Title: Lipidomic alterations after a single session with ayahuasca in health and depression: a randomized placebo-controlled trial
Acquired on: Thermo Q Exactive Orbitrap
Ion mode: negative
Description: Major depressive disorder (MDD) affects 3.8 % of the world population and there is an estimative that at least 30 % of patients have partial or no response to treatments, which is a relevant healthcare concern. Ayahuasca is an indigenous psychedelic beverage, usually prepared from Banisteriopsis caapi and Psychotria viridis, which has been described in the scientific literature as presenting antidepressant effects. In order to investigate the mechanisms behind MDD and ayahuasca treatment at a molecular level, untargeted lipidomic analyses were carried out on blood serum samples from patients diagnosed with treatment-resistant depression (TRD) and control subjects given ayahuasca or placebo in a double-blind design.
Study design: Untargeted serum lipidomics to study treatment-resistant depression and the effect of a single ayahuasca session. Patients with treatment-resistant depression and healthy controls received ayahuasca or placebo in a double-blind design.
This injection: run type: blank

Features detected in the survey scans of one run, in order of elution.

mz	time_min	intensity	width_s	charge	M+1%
126.9051	11.57	1.8e5	9	-	-
387.2755	11.57	1.7e5	7	-	-
745.7809	11.59	3.9e5	7	-	-
213.0770	11.59	2.5e5	17	-	-
243.0875	11.59	2.2e5	13	-	-
349.1423	11.59	1.7e5	8	-	-
140.9722	11.59	1.7e5	22	-	-
494.3413	11.59	1.6e5	8	-	-
473.2807	11.60	3.4e5	12	-	-
847.6524	11.60	3.2e5	18	-	-
255.0877	11.60	2.0e5	6	-	-
101.0608	11.60	1.9e5	7	-	-
203.0928	11.60	1.7e5	9	-	-
173.0042	11.61	3.1e5	56	-	-
112.0768	11.61	2.8e5	28	-	-
577.5926	11.61	2.6e5	7	-	-
187.0099	11.61	2.2e5	21	-	-
216.9890	11.61	1.8e5	8	-	-
297.1346	11.62	2.6e5	14	-	-
243.1965	11.62	2.5e5	28	-	-
257.0520	11.62	2.5e5	23	-	-
347.2076	11.62	2.4e5	80	-	-
283.2282	11.62	2.1e5	10	-	-
390.0010	11.62	1.9e5	6	-	-
203.0298	11.62	1.8e5	7	-	-
328.1842	11.62	1.7e5	4	-	-
459.3273	11.64	2.9e5	98	-	-
301.0109	11.64	2.3e5	10	-	-
194.9886	11.64	2.1e5	13	-	-
224.0234	11.64	2.0e5	12	-	-
759.7968	11.65	3.8e5	7	-	-
110.9758	11.65	2.2e5	18	-	-
198.9755	11.65	1.7e5	7	-	-
447.2236	11.66	2.8e5	30	-	-
343.1400	11.66	2.4e5	18	-	-
271.1555	11.66	2.2e5	15	-	-
369.2646	11.66	2.1e5	10	-	-
353.1734	11.66	1.6e5	10	-	-
314.1685	11.67	2.0e5	10	-	-
394.2706	11.67	1.8e5	7	-	-
397.1623	11.67	1.7e5	5	-	-
684.5978	11.68	3.5e5	54	-	-
431.2652	11.68	2.4e5	23	-	-
787.8272	11.68	2.3e5	5	-	-
195.1027	11.68	2.0e5	9	-	-
197.1183	11.68	1.9e5	8	-	-
141.0533	11.68	1.9e5	9	-	-
341.2228	11.68	1.8e5	5	-	-
483.1735	11.68	1.8e5	7	-	-
353.2697	11.68	1.7e5	6	-	-
217.0139	11.70	3.9e5	30	-	-
155.1078	11.70	3.4e5	91	-	-
170.9113	11.70	2.8e5	23	-	-
409.4051	11.70	2.5e5	9	-	-
459.2237	11.70	2.1e5	12	-	-
225.9947	11.70	1.9e5	7	-	-
311.1501	11.70	1.9e5	4	-	-
159.1026	11.70	1.8e5	5	-	-
335.1267	11.70	1.8e5	7	-	-
291.1451	11.70	1.7e5	10	-	-
394.1735	11.71	3.5e5	104	-	-
269.1761	11.71	3.4e5	73	-	-
279.1004	11.71	2.0e5	5	-	-
436.1823	11.71	1.9e5	7	-	-
297.0080	11.71	1.7e5	8	-	-
178.9782	11.71	1.7e5	9	-	-
133.9918	11.72	2.7e5	30	-	-
329.1972	11.72	1.9e5	7	-	-
381.1686	11.72	1.8e5	15	-	-
169.0507	11.72	1.7e5	12	-	-
341.3061	11.72	1.6e5	4	-	-
353.3424	11.72	1.6e5	4	-	-
269.1396	11.73	3.2e5	85	-	-
135.0452	11.73	2.5e5	25	-	-
387.2755	11.73	2.2e5	9	-	-
801.8431	11.73	2.2e5	4	-	-
337.1422	11.73	1.9e5	10	-	-
139.0765	11.74	2.5e5	98	-	-
396.1466	11.74	2.4e5	10	-	-
501.3072	11.74	2.3e5	17	-	-
250.9816	11.74	2.1e5	5	-	-
144.1111	11.74	2.1e5	17	-	-
216.9172	11.74	1.6e5	4	-	-
287.1138	11.76	3.9e5	123	-	-
214.1532	11.76	2.9e5	59	-	-
202.9969	11.76	2.1e5	8	-	-
293.0801	11.76	1.8e5	7	-	-
377.9668	11.76	1.7e5	6	-	-
385.2233	11.77	3.0e5	70	-	-
379.1977	11.77	2.8e5	64	-	-
401.2544	11.77	2.7e5	46	-	-
369.1283	11.77	2.7e5	12	-	-
391.2338	11.77	2.0e5	6	-	-
211.0590	11.77	1.8e5	13	-	-
371.2803	11.78	2.5e5	44	-	-
257.2397	11.78	2.5e5	32	-	-
520.9709	11.78	2.3e5	5	-	-
501.2706	11.78	2.3e5	27	-	-
1163.8932	11.78	2.3e5	10	-	-
355.1761	11.78	2.1e5	39	-	-
380.1572	11.78	2.0e5	8	-	-
523.2560	11.78	1.9e5	12	-	-
413.2548	11.78	1.7e5	7	-	-
345.2283	11.79	3.8e5	59	-	-
271.1916	11.79	3.7e5	76	-	-
433.2443	11.79	3.6e5	68	-	-
431.1920	11.79	2.3e5	17	-	-
126.9051	11.79	2.1e5	5	-	-
365.2362	11.79	2.0e5	7	-	-
231.1239	11.79	2.0e5	9	-	-
427.3065	11.79	1.6e5	17	-	-
255.0878	11.80	2.6e5	5	-	-
143.0350	11.80	2.4e5	38	-	-
137.0608	11.80	2.0e5	16	-	-
277.1294	11.80	2.0e5	5	-	-
417.2859	11.80	1.7e5	7	-	-
239.1289	11.82	3.9e5	89	-	-
253.1437	11.82	2.7e5	20	-	-
198.9756	11.82	2.3e5	7	-	-
429.2494	11.83	3.3e5	103	-	-
519.1490	11.83	3.0e5	102	-	-
172.1425	11.83	2.9e5	98	-	-
377.2182	11.83	2.6e5	49	-	-
341.1604	11.83	2.6e5	54	-	-
359.2439	11.83	2.3e5	52	-	-
233.1032	11.83	2.1e5	14	-	-
317.1241	11.83	1.8e5	6	-	-
369.1916	11.84	2.1e5	8	-	-
395.3532	11.84	1.8e5	12	-	-
203.0296	11.84	1.5e5	5	-	-
495.4420	11.85	2.8e5	44	-	-
340.2939	11.85	2.8e5	71	-	-
343.2488	11.85	2.6e5	14	-	-
591.5719	11.85	2.4e5	6	-	-
309.1532	11.85	1.9e5	7	-	-
287.1865	11.87	3.9e5	74	-	-
183.1026	11.87	3.6e5	93	-	-
473.2782	11.87	3.6e5	44	-	-
299.2229	11.87	3.2e5	65	-	-
202.0295	11.87	2.9e5	20	-	-
487.2907	11.87	2.7e5	82	-	-
423.4210	11.87	2.7e5	22	-	-
509.3532	11.87	2.5e5	36	-	-
297.1707	11.87	2.4e5	6	-	-
337.2052	11.87	2.4e5	24	-	-
127.0401	11.87	2.3e5	21	-	-
287.0447	11.87	1.9e5	5	-	-
323.2208	11.88	3.3e5	115	-	-
422.3021	11.88	3.1e5	83	-	-
457.2807	11.88	3.0e5	53	-	-
389.2903	11.88	2.5e5	66	-	-
447.2709	11.88	2.3e5	6	-	-
224.0234	11.88	2.3e5	11	-	-
335.1267	11.88	2.2e5	4	-	-
515.3227	11.88	2.1e5	7	-	-
413.3273	11.88	1.9e5	15	-	-
427.2338	11.88	1.9e5	9	-	-
314.1686	11.88	1.8e5	9	-	-
303.1450	11.89	3.6e5	99	-	-
309.1739	11.89	3.5e5	96	-	-
319.1764	11.89	3.2e5	59	-	-
321.1556	11.89	2.9e5	94	-	-
325.2009	11.89	2.8e5	74	-	-
283.1185	11.89	2.4e5	22	-	-
159.1026	11.89	2.2e5	22	-	-
501.3073	11.89	1.7e5	4	-	-
158.1267	11.90	3.1e5	83	-	-
319.1399	11.90	2.8e5	62	-	-
117.0558	11.90	1.8e5	12	-	-
429.2129	11.91	3.6e5	97	-	-
287.1502	11.91	3.2e5	100	-	-
141.0223	11.91	2.9e5	12	-	-
466.4346	11.91	1.9e5	7	-	-
173.0819	11.93	3.3e5	119	-	-
661.5484	11.93	3.2e5	84	-	-
367.1527	11.93	3.1e5	103	-	-
670.5737	11.93	3.1e5	36	-	-
311.1270	11.93	2.8e5	92	-	-
433.2808	11.93	2.6e5	12	-	-
541.3226	11.93	2.5e5	6	-	-
537.4883	11.93	2.2e5	15	-	-
479.3228	11.93	2.2e5	9	-	-
381.1321	11.93	1.9e5	7	-	-
591.2796	11.93	1.8e5	6	-	-
264.1606	11.93	1.7e5	7	-	-
229.1808	11.94	3.8e5	46	-	-
257.2124	11.94	3.6e5	95	-	-
329.2334	11.94	3.1e5	83	-	-
375.2389	11.94	3.0e5	88	-	-
365.2361	11.94	2.2e5	17	-	-
533.2959	11.94	2.0e5	14	-	-
313.2022	11.94	1.9e5	15	-	-
361.2235	11.95	3.8e5	82	-	-
279.2331	11.95	3.8e5	85	-	-
343.2124	11.95	3.7e5	20	-	-
399.2027	11.95	3.5e5	96	-	-
401.1816	11.95	3.4e5	52	-	-
369.1281	11.95	3.2e5	12	-	-
253.1075	11.95	2.7e5	42	-	-
409.4049	11.95	2.2e5	40	-	-
267.1238	11.95	2.1e5	16	-	-
471.2599	11.95	2.1e5	22	-	-
397.1620	11.95	1.9e5	7	-	-
257.0519	11.95	1.7e5	9	-	-
507.4779	11.96	3.9e5	25	-	-
475.2550	11.96	3.9e5	71	-	-
417.3225	11.96	3.8e5	63	-	-
403.2701	11.96	3.5e5	75	-	-
373.2232	11.96	3.2e5	61	-	-
311.2593	11.96	3.2e5	67	-	-
127.0765	11.96	3.2e5	119	-	-
256.2001	11.96	3.0e5	83	-	-
385.1874	11.96	3.0e5	96	-	-
149.0607	11.96	2.9e5	49	-	-
397.3322	11.96	2.8e5	70	-	-
281.1747	11.96	2.7e5	15	-	-
485.3093	11.96	2.6e5	17	-	-
267.2331	11.96	2.5e5	6	-	-
487.2547	11.96	2.4e5	20	-	-
135.0452	11.96	2.1e5	12	-	-
306.0267	11.96	2.0e5	8	-	-
287.2231	11.96	2.0e5	6	-	-
206.1551	11.96	1.9e5	10	-	-
353.2159	11.96	1.8e5	9	-	-
419.2283	11.97	3.4e5	90	-	-
199.1340	11.97	3.0e5	87	-	-
325.1655	11.97	2.8e5	35	-	-
385.2597	11.97	2.6e5	78	-	-
411.1790	11.97	2.6e5	25	-	-
447.2236	11.97	2.5e5	33	-	-
475.2911	11.97	2.3e5	32	-	-
517.2647	11.97	2.1e5	9	-	-
313.2749	11.97	2.0e5	59	-	-
436.1824	11.97	2.0e5	17	-	-
245.1759	11.97	2.0e5	15	-	-
301.1295	11.99	3.9e5	111	-	-
285.1709	11.99	3.5e5	83	-	-
261.1345	11.99	3.1e5	109	-	-
409.3322	11.99	2.7e5	64	-	-
311.1500	11.99	2.6e5	40	-	-
351.2208	11.99	2.2e5	4	-	-
285.1346	12.00	3.8e5	112	-	-
184.0979	12.00	3.7e5	98	-	-
213.0155	12.00	3.6e5	67	-	-
489.2707	12.00	3.4e5	106	-	-
445.2080	12.00	2.9e5	83	-	-
165.0669	12.00	2.4e5	22	-	-
343.1398	12.00	2.3e5	16	-	-
323.1688	12.00	1.8e5	5	-	-
355.2490	12.00	1.8e5	7	-	-
391.2339	12.01	2.9e5	19	-	-
327.2178	12.01	2.6e5	73	-	-
240.1606	12.01	2.2e5	9	-	-
459.2963	12.01	2.2e5	7	-	-
523.2555	12.01	2.2e5	12	-	-
457.2450	12.02	3.4e5	100	-	-
517.3014	12.02	2.7e5	77	-	-
415.2706	12.02	2.7e5	9	-	-
377.1822	12.02	2.6e5	34	-	-
168.0302	12.02	2.4e5	38	-	-
380.1572	12.02	2.2e5	12	-	-
461.3122	12.02	2.2e5	4	-	-
166.0873	12.02	2.0e5	15	-	-
214.1087	12.02	2.0e5	23	-	-
329.1971	12.03	2.8e5	17	-	-
280.9788	12.03	2.4e5	25	-	-
459.2238	12.03	2.3e5	8	-	-
187.0612	12.03	2.2e5	17	-	-
243.1964	12.03	2.2e5	12	-	-
111.0452	12.03	2.1e5	5	-	-
145.0870	12.03	2.1e5	5	-	-
122.0329	12.03	1.8e5	7	-	-
343.2490	12.03	1.7e5	6	-	-
212.1293	12.05	3.7e5	87	-	-
415.1975	12.05	3.7e5	91	-	-
357.2284	12.05	2.7e5	89	-	-
126.9050	12.05	2.1e5	15	-	-
478.2298	12.05	2.0e5	16	-	-
438.1980	12.05	2.0e5	28	-	-
345.1919	12.06	3.6e5	77	-	-
418.2157	12.06	2.8e5	43	-	-
255.1604	12.06	2.7e5	91	-	-
353.3062	12.06	2.3e5	44	-	-
495.2250	12.06	2.1e5	8	-	-
424.3878	12.06	2.1e5	27	-	-
515.2849	12.06	1.9e5	9	-	-
279.1006	12.06	1.9e5	5	-	-
217.0138	12.07	3.6e5	23	-	-
333.1920	12.07	3.3e5	88	-	-
141.0226	12.07	3.1e5	17	-	-
351.2519	12.07	2.2e5	22	-	-
211.0589	12.07	2.0e5	8	-	-
433.2083	12.08	3.7e5	132	-	-
423.4207	12.08	2.6e5	7	-	-
197.1184	12.08	2.3e5	13	-	-
131.0713	12.08	2.2e5	6	-	-
366.9934	12.08	1.8e5	4	-	-
447.2712	12.08	1.8e5	8	-	-
377.9666	12.08	1.5e5	8	-	-
389.2184	12.09	3.9e5	93	-	-
327.1906	12.09	3.5e5	59	-	-
443.2285	12.09	2.6e5	36	-	-
101.0608	12.09	2.0e5	26	-	-
241.1809	12.11	3.7e5	91	-	-
531.3171	12.11	2.7e5	75	-	-
387.2390	12.11	2.6e5	33	-	-
317.1241	12.11	2.0e5	9	-	-
327.1450	12.12	3.4e5	92	-	-
228.0408	12.12	2.6e5	17	-	-
358.9618	12.12	2.1e5	4	-	-
267.2332	12.12	2.1e5	4	-	-
508.2394	12.12	2.1e5	4	-	-
383.3168	12.13	2.4e5	39	-	-
291.1451	12.13	2.3e5	7	-	-
325.1421	12.14	2.2e5	18	-	-
270.2522	12.15	3.5e5	86	-	-
405.2131	12.15	3.5e5	83	-	-
195.1027	12.15	2.7e5	15	-	-
214.1894	12.15	2.1e5	9	-	-
437.1949	12.15	1.9e5	25	-	-
469.1582	12.15	1.8e5	9	-	-
172.1061	12.15	1.6e5	9	-	-
197.9632	12.17	3.0e5	48	-	-
494.2242	12.17	2.1e5	10	-	-
247.1187	12.17	2.0e5	18	-	-
419.2399	12.17	1.5e5	15	-	-
427.3063	12.18	2.2e5	9	-	-
111.0452	12.18	1.7e5	7	-	-
413.2909	12.18	1.6e5	7	-	-
425.3275	12.19	3.6e5	57	-	-
315.2541	12.19	2.6e5	30	-	-
337.1422	12.19	2.6e5	6	-	-
255.0876	12.19	2.3e5	29	-	-
387.2754	12.19	2.1e5	6	-	-
339.1578	12.19	2.1e5	13	-	-
385.2960	12.19	1.7e5	7	-	-
170.9112	12.19	1.6e5	10	-	-
271.1553	12.20	3.1e5	84	-	-
387.1662	12.20	3.0e5	105	-	-
187.1340	12.20	3.0e5	117	-	-
408.1898	12.20	2.9e5	113	-	-
418.2152	12.20	2.6e5	25	-	-
282.2521	12.20	2.5e5	9	-	-
257.2396	12.20	2.4e5	25	-	-
137.0608	12.20	2.3e5	14	-	-
447.0348	12.20	2.2e5	6	-	-
475.2910	12.20	1.9e5	10	-	-
295.1534	12.20	1.9e5	7	-	-
100.9336	12.20	1.8e5	6	-	-
283.1553	12.22	3.8e5	60	-	-
371.1713	12.22	3.8e5	118	-	-
311.2228	12.22	3.1e5	86	-	-
117.0558	12.22	2.4e5	20	-	-
283.1185	12.22	2.4e5	43	-	-
135.0452	12.22	2.3e5	17	-	-
501.3069	12.22	2.2e5	16	-	-
483.1735	12.22	2.0e5	6	-	-
145.0870	12.22	1.9e5	12	-	-
213.1134	12.23	3.6e5	87	-	-
313.1296	12.23	3.2e5	58	-	-
419.2651	12.23	3.1e5	81	-	-
267.1238	12.23	2.6e5	16	-	-
321.1112	12.23	2.2e5	25	-	-
165.0669	12.23	2.1e5	32	-	-
461.2395	12.24	3.7e5	75	-	-
417.2496	12.24	3.5e5	72	-	-
382.3410	12.24	2.2e5	22	-	-
465.9867	12.24	1.9e5	5	-	-
369.1682	12.24	1.8e5	17	-	-
457.9988	12.24	1.8e5	8	-	-
297.2072	12.24	1.6e5	6	-	-
383.2436	12.24	1.5e5	3	-	-
341.2697	12.25	3.5e5	83	-	-
153.0921	12.25	3.3e5	94	-	-
489.1912	12.25	2.1e5	7	-	-
167.0713	12.25	2.0e5	17	-	-
296.0655	12.26	3.3e5	61	-	-
257.1761	12.26	2.7e5	108	-	-
112.0768	12.26	2.6e5	85	-	-
203.0926	12.26	2.5e5	52	-	-
392.1563	12.26	1.9e5	5	-	-
491.2860	12.26	1.8e5	7	-	-
194.9887	12.26	1.8e5	4	-	-
394.2706	12.26	1.6e5	6	-	-
309.2051	12.28	3.1e5	106	-	-
200.1738	12.28	3.0e5	78	-	-
305.1759	12.28	2.8e5	107	-	-
357.1559	12.28	2.5e5	47	-	-
427.2342	12.28	2.2e5	10	-	-
269.1031	12.28	2.1e5	6	-	-
206.1551	12.28	2.0e5	12	-	-
215.1653	12.29	3.7e5	87	-	-
453.3950	12.29	3.2e5	73	-	-
461.2758	12.29	2.7e5	41	-	-
485.3085	12.29	2.5e5	23	-	-
208.0155	12.29	2.4e5	84	-	-
431.1919	12.29	2.4e5	16	-	-
431.2650	12.29	2.3e5	9	-	-
423.4208	12.29	2.3e5	10	-	-
461.3121	12.29	2.1e5	11	-	-
